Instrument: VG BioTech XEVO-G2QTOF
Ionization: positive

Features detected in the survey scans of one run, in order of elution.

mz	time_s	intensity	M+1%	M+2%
146.939	853	4.0e2	-	-
161.972	853	3.5e2	-	-
139.964	853	3.9e2	-	-
171.149	853	3.2e2	-	-
96.962	854	5.0e2	-	-
184.986	854	4.3e2	14	58
139.965	854	4.2e2	-	-
182.987	854	4.1e2	-	-
97.970	855	4.2e2	-	-
145.956	855	4.9e2	-	-
96.963	855	3.6e2	-	-
146.935	855	4.1e2	-	-
258.886	855	3.2e2	-	-
156.967	856	3.2e2	-	-
182.983	856	3.7e2	20	18
142.963	856	3.9e2	-	-
159.968	856	6.7e2	-	-
184.988	856	3.6e2	-	-
136.951	857	3.5e2	-	-
142.966	857	3.2e2	-	-
159.969	858	6.2e2	-	-
161.968	858	4.2e2	-	-
182.988	858	3.9e2	-	-
146.936	859	6.0e2	-	-
184.986	859	4.5e2	-	-
161.972	859	4.4e2	-	-
161.969	860	3.3e2	-	-
182.964	860	4.0e2	-	-
159.970	860	6.2e2	-	-
156.966	860	3.1e2	-	-
146.940	860	3.7e2	-	-
159.967	860	6.3e2	-	-
96.962	861	4.6e2	-	-
161.971	862	4.1e2	-	-
184.986	863	4.6e2	-	-
182.964	863	3.2e2	-	-
161.972	864	3.6e2	-	-
136.954	864	3.8e2	-	-
146.939	864	4.0e2	-	-
145.956	865	4.9e2	-	-
